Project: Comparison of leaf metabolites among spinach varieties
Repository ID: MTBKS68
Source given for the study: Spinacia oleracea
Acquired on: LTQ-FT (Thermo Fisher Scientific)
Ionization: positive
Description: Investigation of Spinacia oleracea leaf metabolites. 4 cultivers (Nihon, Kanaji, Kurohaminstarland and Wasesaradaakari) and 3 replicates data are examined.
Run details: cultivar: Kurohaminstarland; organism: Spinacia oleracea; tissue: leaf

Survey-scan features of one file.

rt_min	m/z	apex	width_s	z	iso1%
18.15	1048.385	9.3e5	9	3	164
18.15	1157.419	1.7e5	6	3	120
18.15	1048.325	1.2e5	6	3	164
18.15	787.292	5.9e4	6	-	-
18.15	787.041	4.7e4	9	-	-
18.19	235.181	9.6e4	10	-	-
18.19	796.528	5.9e4	8	-	-
18.19	637.624	4.6e4	8	-	-
18.31	648.252	1.3e5	9	-	-
18.37	380.032	6.0e4	35	-	-
18.40	378.035	1.8e5	49	-	-
18.40	1029.710	1.1e5	9	3	109
18.65	376.039	1.7e5	18	-	-
18.68	1043.054	7.7e5	8	3	163
18.68	1127.309	1.3e5	8	1	52
18.68	565.249	7.1e4	10	-	-
18.68	792.279	4.5e4	10	-	-
18.76	420.186	7.1e4	9	-	-
18.90	380.032	5.6e4	23	-	-
19.02	378.035	1.8e5	40	-	-
19.05	1001.705	1.9e5	8	1	47
19.05	1002.039	1.6e5	8	-	-
19.05	1002.373	1.1e5	6	-	-
19.09	1019.379	3.1e5	8	3	146
19.09	1019.657	4.8e4	6	-	-
19.12	789.193	2.5e5	11	1	71
19.12	357.118	6.3e4	9	-	-
19.12	486.218	4.5e4	9	-	-
19.15	789.208	3.3e6	9	1	37
19.15	789.174	4.6e5	9	1	36
19.15	394.595	9.6e4	9	-	-
19.15	266.232	4.9e4	13	-	-
19.15	394.599	4.8e4	9	-	-
19.21	394.606	5.6e4	13	-	-
19.24	982.365	5.7e5	9	3	130
19.24	982.646	1.1e5	9	-	-
19.31	1000.372	1.4e6	8	3	152
19.31	760.517	1.9e5	8	-	-
19.31	1000.318	1.8e5	8	3	140
19.31	760.267	1.4e5	8	2	83
19.31	1006.048	1.2e5	8	3	178
19.31	760.017	1.1e5	8	-	-
19.34	995.267	1.0e5	9	-	-
19.42	1141.324	2.2e5	7	-	-
19.46	374.144	1.2e5	7	-	-
19.50	378.035	1.9e5	25	-	-
19.57	1006.045	8.9e4	14	3	100
19.66	1009.282	8.1e4	7	-	-
19.70	563.233	4.5e5	9	1	26
19.70	580.259	1.8e5	9	1	21
19.73	380.032	5.2e4	25	-	-
19.80	376.038	2.0e5	11	1	19
19.83	906.633	1.4e5	9	-	-
19.83	906.382	1.3e5	9	2	95
19.95	773.213	2.7e5	9	1	35
20.03	803.259	7.4e4	14	1	54
20.03	401.607	6.0e4	9	-	-
20.06	803.222	5.6e6	9	1	29
20.06	401.612	2.0e5	9	-	-
20.06	235.181	1.5e5	15	1	18
20.06	671.181	1.5e5	9	-	-
20.06	401.603	1.3e5	9	-	-
20.06	822.198	9.9e4	9	2	83
20.06	401.617	6.7e4	9	-	-
20.06	266.232	4.6e4	47	-	-
20.14	657.166	1.3e6	9	1	30
20.18	607.201	6.9e4	10	1	35
20.21	376.038	2.2e5	13	-	-
20.25	593.243	1.3e5	9	1	30
20.25	610.270	7.3e4	9	1	40
20.28	643.368	9.6e4	9	-	-
20.33	1009.282	6.5e5	9	1	52
20.33	378.035	1.8e5	18	-	-
20.37	380.032	6.2e4	30	-	-
20.44	751.243	1.4e5	8	-	-
20.44	607.201	9.0e4	11	1	37
20.44	467.158	5.9e4	11	-	-
20.44	484.184	5.5e4	9	-	-
20.44	642.239	4.8e4	11	1	35
20.48	511.326	8.1e4	9	-	-
20.56	651.249	6.8e4	9	-	-
20.56	668.275	6.0e4	11	-	-
20.56	633.238	5.4e4	9	-	-
20.60	378.035	1.8e5	13	-	-
20.63	884.897	9.7e4	8	-	-
20.63	884.647	7.6e4	8	2	98
20.70	681.259	1.3e5	13	1	33
20.70	698.286	1.3e5	13	1	34
20.70	519.207	7.5e4	11	1	28
20.70	380.032	5.8e4	29	-	-
20.70	679.227	4.8e4	13	-	-
20.73	935.245	4.4e5	9	1	46
20.73	974.425	2.1e5	9	2	63
20.73	974.175	2.0e5	9	2	99
20.73	973.924	8.1e4	7	-	-
20.78	376.038	2.1e5	16	1	15
20.82	235.181	1.1e5	18	-	-
20.93	965.256	2.8e5	9	1	48
20.93	666.260	6.5e4	12	-	-
20.96	376.038	1.9e5	14	-	-
21.05	935.245	7.7e5	9	1	51
21.05	935.197	1.0e5	9	1	43
21.05	633.238	8.3e4	9	-	-
21.08	451.217	1.8e5	8	1	21
21.08	468.243	1.7e5	10	1	15
21.27	965.256	1.1e6	9	1	45
21.27	965.205	1.5e5	9	1	48
21.31	837.245	9.8e4	10	1	44
21.31	994.688	8.1e4	8	-	-
21.31	994.438	7.2e4	8	2	86
21.34	983.688	5.6e4	7	2	149
21.37	671.181	4.2e6	9	1	30
21.37	335.592	1.3e5	9	2	25
21.37	690.156	1.0e5	7	2	95
21.37	983.939	8.6e4	7	-	-
21.37	335.584	5.0e4	9	-	-
21.40	969.428	6.6e5	10	2	59
21.40	969.178	5.3e5	10	2	112
21.40	968.927	3.0e5	8	-	-
21.40	969.376	9.3e4	8	-	-
21.40	969.125	6.9e4	8	2	106
21.40	969.876	4.5e4	8	-	-
21.43	235.181	1.6e5	23	1	20
21.43	380.032	6.2e4	33	-	-
21.43	593.244	5.8e4	8	-	-
21.47	649.234	6.1e5	9	1	32
21.47	958.676	4.8e5	9	2	60
21.47	958.426	4.0e5	9	2	107
21.47	666.261	3.6e5	9	1	24
21.47	958.175	2.1e5	9	-	-
21.47	295.092	5.6e4	10	-	-
21.54	937.166	3.3e5	8	-	-
21.54	936.916	2.6e5	8	2	114
21.54	937.667	1.8e5	8	-	-
21.54	936.665	1.5e5	8	-	-
21.61	949.261	7.3e5	9	1	48
21.61	926.414	3.4e5	9	-	-
21.61	926.164	2.9e5	9	2	108
21.61	926.915	1.8e5	9	-	-
21.61	925.913	1.3e5	12	-	-
21.69	1009.283	1.2e5	8	1	50
21.72	481.316	1.4e6	10	1	35
21.72	463.305	6.2e5	10	1	23
21.72	961.626	6.0e5	8	1	63
21.72	979.272	3.3e5	8	1	47
21.72	944.618	1.2e5	5	-	-
21.72	522.342	7.7e4	7	-	-
21.72	380.032	6.4e4	12	-	-
21.72	681.260	6.0e4	8	-	-
21.72	698.287	6.0e4	8	-	-
21.72	266.232	5.2e4	18	-	-
21.72	504.332	5.1e4	5	-	-
21.72	1089.589	4.4e4	7	-	-
21.74	445.295	7.1e5	10	1	27
21.74	376.038	2.8e5	58	1	19
21.74	498.342	1.2e5	10	-	-
21.74	427.284	1.1e5	10	1	30
21.74	463.295	4.4e4	10	-	-
21.83	949.260	1.0e6	9	1	48
21.83	949.211	1.6e5	9	1	44
21.83	966.287	4.6e4	9	-	-
21.87	479.300	8.0e4	10	-	-
21.87	497.310	7.5e4	10	-	-
21.87	841.350	5.9e4	10	-	-
22.03	979.270	1.6e6	9	1	43
22.03	979.219	2.0e5	9	1	46
22.03	996.299	8.8e4	9	1	45
22.03	529.626	5.9e4	9	-	-
22.03	266.232	4.6e4	88	-	-
22.07	376.038	2.9e5	19	-	-
22.07	378.035	2.1e5	40	1	14
22.07	235.180	1.7e5	179	1	20
22.18	841.350	3.5e5	9	1	43
22.18	520.275	6.3e4	6	-	-
22.25	495.113	1.6e5	10	1	20
22.28	380.032	5.8e4	19	-	-
22.32	803.202	2.4e5	11	1	43
22.32	252.086	5.5e4	7	-	-
22.35	490.228	7.5e4	9	-	-
22.35	455.191	6.6e4	9	-	-
22.43	457.206	8.7e4	9	-	-
22.43	492.243	6.2e4	9	-	-
22.53	833.213	4.0e5	9	1	43
22.62	839.334	4.5e4	9	-	-
22.66	484.184	6.7e4	9	-	-
22.69	467.158	1.2e5	9	1	23
22.78	589.191	3.9e5	10	1	29
22.78	1281.573	3.0e5	10	1	66
22.78	1298.600	8.5e4	10	1	57
22.78	695.363	8.3e4	10	-	-
22.78	624.228	7.8e4	10	1	30
22.78	519.331	6.5e4	14	1	31
22.78	1282.075	5.4e4	8	-	-
22.78	680.777	4.4e4	12	2	75
22.81	378.035	2.0e5	20	-	-
22.81	1149.530	8.6e4	10	1	64
22.81	1083.354	6.4e4	7	-	-
22.85	979.271	7.2e4	9	-	-
22.89	591.207	5.4e4	9	-	-
22.96	495.331	1.1e5	9	-	-
